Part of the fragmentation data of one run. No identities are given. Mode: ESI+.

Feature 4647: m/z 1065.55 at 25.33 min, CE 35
| idx | peak_mz | RA |
| --- | --- | --- |
| 1 | 324.61 | 2 |
| 2 | 399.02 | 3 |
| 3 | 416.91 | 57 |
| 4 | 486.32 | 2 |
| 5 | 578.86 | 100 |
| 6 | 740.80 | 33 |
| 7 | 884.80 | 4 |
| 8 | 902.32 | 7 |
| 9 | 902.99 | 15 |
| 10 | 1046.74 | 2 |
| 11 | 1065.16 | 49 |

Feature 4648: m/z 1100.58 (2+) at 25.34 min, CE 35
| idx | peak_mz | RA |
| --- | --- | --- |
| 1 | 338.47 | 4 |
| 2 | 484.92 | 30 |
| 3 | 485.78 | 7 |
| 4 | 586.80 | 4 |
| 5 | 598.23 | 7 |
| 6 | 636.84 | 4 |
| 7 | 646.99 | 44 |
| 8 | 664.81 | 100 |
| 9 | 856.09 | 4 |
| 10 | 857.22 | 4 |
| 11 | 858.60 | 4 |
| 12 | 890.89 | 10 |
| 13 | 891.95 | 16 |
| 14 | 926.23 | 4 |
| 15 | 969.94 | 4 |
| 16 | 1034.18 | 5 |
| 17 | 1042.87 | 45 |
| 18 | 1064.96 | 7 |
| 19 | 1081.85 | 6 |
| 20 | 1082.56 | 5 |
| 21 | 1083.19 | 90 |
| 22 | 1091.20 | 5 |

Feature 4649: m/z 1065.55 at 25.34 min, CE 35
| idx | peak_mz | RA |
| --- | --- | --- |
| 1 | 324.50 | 4 |
| 2 | 398.96 | 2 |
| 3 | 399.96 | 2 |
| 4 | 416.85 | 43 |
| 5 | 417.95 | 49 |
| 6 | 578.19 | 5 |
| 7 | 578.90 | 54 |
| 8 | 579.93 | 100 |
| 9 | 740.86 | 14 |
| 10 | 741.82 | 35 |
| 11 | 884.95 | 3 |
| 12 | 885.82 | 6 |
| 13 | 902.13 | 2 |
| 14 | 903.12 | 11 |
| 15 | 903.96 | 30 |
| 16 | 1047.77 | 4 |
| 17 | 1065.33 | 6 |

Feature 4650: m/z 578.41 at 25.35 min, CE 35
| idx | peak_mz | RA |
| --- | --- | --- |
| 1 | 272.90 | 19 |
| 2 | 416.23 | 14 |
| 3 | 416.90 | 100 |

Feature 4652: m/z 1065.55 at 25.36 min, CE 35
| idx | peak_mz | RA |
| --- | --- | --- |
| 1 | 324.45 | 2 |
| 2 | 416.82 | 60 |
| 3 | 434.87 | 2 |
| 4 | 578.89 | 100 |
| 5 | 740.18 | 4 |
| 6 | 740.96 | 33 |
| 7 | 884.91 | 5 |
| 8 | 902.15 | 4 |
| 9 | 902.84 | 24 |
| 10 | 1046.73 | 2 |

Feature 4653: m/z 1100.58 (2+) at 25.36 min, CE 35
| idx | peak_mz | RA |
| --- | --- | --- |
| 1 | 484.91 | 31 |
| 2 | 597.75 | 14 |
| 3 | 607.06 | 11 |
| 4 | 632.85 | 8 |
| 5 | 646.94 | 57 |
| 6 | 664.99 | 99 |
| 7 | 777.73 | 6 |
| 8 | 859.01 | 6 |
| 9 | 875.07 | 7 |
| 10 | 890.94 | 22 |
| 11 | 892.04 | 32 |
| 12 | 902.06 | 9 |
| 13 | 922.14 | 16 |
| 14 | 938.39 | 11 |
| 15 | 970.01 | 25 |
| 16 | 1043.04 | 27 |
| 17 | 1045.70 | 9 |
| 18 | 1065.21 | 10 |
| 19 | 1072.94 | 8 |
| 20 | 1083.21 | 100 |
| 21 | 1092.17 | 7 |
| 22 | 1094.24 | 18 |

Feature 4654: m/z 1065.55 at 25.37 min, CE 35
| idx | peak_mz | RA |
| --- | --- | --- |
| 1 | 324.54 | 5 |
| 2 | 399.92 | 3 |
| 3 | 416.88 | 46 |
| 4 | 417.88 | 41 |
| 5 | 578.77 | 71 |
| 6 | 579.89 | 100 |
| 7 | 705.89 | 3 |
| 8 | 741.12 | 19 |
| 9 | 741.90 | 34 |
| 10 | 885.11 | 2 |
| 11 | 886.05 | 3 |
| 12 | 902.90 | 8 |
| 13 | 903.74 | 35 |
| 14 | 1047.73 | 3 |

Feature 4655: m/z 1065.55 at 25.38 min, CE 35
| idx | peak_mz | RA |
| --- | --- | --- |
| 1 | 324.43 | 3 |
| 2 | 325.45 | 4 |
| 3 | 399.86 | 4 |
| 4 | 416.75 | 54 |
| 5 | 417.89 | 59 |
| 6 | 418.97 | 29 |
| 7 | 436.89 | 2 |
| 8 | 543.61 | 3 |
| 9 | 562.40 | 2 |
| 10 | 578.87 | 77 |
| 11 | 579.86 | 96 |
| 12 | 580.84 | 100 |
| 13 | 740.91 | 17 |
| 14 | 742.05 | 28 |
| 15 | 742.84 | 53 |
| 16 | 886.10 | 3 |
| 17 | 887.02 | 6 |
| 18 | 902.86 | 9 |
| 19 | 903.96 | 21 |
| 20 | 904.84 | 43 |
| 21 | 1030.76 | 3 |
| 22 | 1048.78 | 6 |

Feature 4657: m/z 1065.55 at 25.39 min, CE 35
| idx | peak_mz | RA |
| --- | --- | --- |
| 1 | 324.56 | 3 |
| 2 | 398.78 | 3 |
| 3 | 416.88 | 49 |
| 4 | 434.82 | 2 |
| 5 | 560.82 | 2 |
| 6 | 578.80 | 100 |
| 7 | 740.82 | 35 |
| 8 | 884.88 | 5 |
| 9 | 902.28 | 3 |
| 10 | 902.91 | 24 |
| 11 | 1065.15 | 6 |

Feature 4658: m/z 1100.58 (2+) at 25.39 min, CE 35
| idx | peak_mz | RA |
| --- | --- | --- |
| 1 | 338.62 | 6 |
| 2 | 484.84 | 40 |
| 3 | 486.05 | 6 |
| 4 | 513.87 | 8 |
| 5 | 646.95 | 34 |
| 6 | 664.90 | 74 |
| 7 | 776.44 | 6 |
| 8 | 777.71 | 14 |
| 9 | 802.89 | 8 |
| 10 | 803.93 | 5 |
| 11 | 832.01 | 7 |
| 12 | 834.11 | 6 |
| 13 | 859.14 | 6 |
| 14 | 875.40 | 5 |
| 15 | 890.93 | 33 |
| 16 | 891.84 | 24 |
| 17 | 921.13 | 7 |
| 18 | 938.44 | 5 |
| 19 | 970.04 | 19 |
| 20 | 1043.19 | 33 |
| 21 | 1055.73 | 8 |
| 22 | 1083.22 | 100 |

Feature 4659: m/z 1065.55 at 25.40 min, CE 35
| idx | peak_mz | RA |
| --- | --- | --- |
| 1 | 324.54 | 3 |
| 2 | 398.91 | 3 |
| 3 | 399.81 | 3 |
| 4 | 416.87 | 45 |
| 5 | 417.94 | 47 |
| 6 | 486.35 | 2 |
| 7 | 543.92 | 2 |
| 8 | 561.99 | 2 |
| 9 | 578.89 | 68 |
| 10 | 579.83 | 100 |
| 11 | 740.27 | 2 |
| 12 | 740.90 | 16 |
| 13 | 741.85 | 36 |
| 14 | 884.99 | 2 |
| 15 | 885.99 | 8 |
| 16 | 903.32 | 17 |
| 17 | 904.01 | 24 |
| 18 | 1047.70 | 4 |

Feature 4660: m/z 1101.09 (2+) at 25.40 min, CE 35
| idx | peak_mz | RA |
| --- | --- | --- |
| 1 | 338.72 | 3 |
| 2 | 484.91 | 7 |
| 3 | 485.92 | 3 |
| 4 | 503.89 | 2 |
| 5 | 513.73 | 2 |
| 6 | 606.92 | 6 |
| 7 | 646.93 | 23 |
| 8 | 664.89 | 100 |
| 9 | 833.75 | 5 |
| 10 | 858.83 | 5 |
| 11 | 874.97 | 2 |
| 12 | 891.20 | 13 |
| 13 | 891.99 | 16 |
| 14 | 969.95 | 4 |
| 15 | 988.06 | 2 |
| 16 | 1043.11 | 39 |
| 17 | 1064.76 | 4 |
| 18 | 1083.24 | 38 |
| 19 | 1092.00 | 6 |
| 20 | 1101.07 | 5 |

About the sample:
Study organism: Solanum lycopersicum
Mass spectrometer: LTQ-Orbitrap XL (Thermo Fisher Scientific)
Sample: tissue: fruit; ecotype: Micro-Tom; cultivar: Micro-Tom; dev stage: stage 3 fruit; organism: Solanum lycopersicum
Data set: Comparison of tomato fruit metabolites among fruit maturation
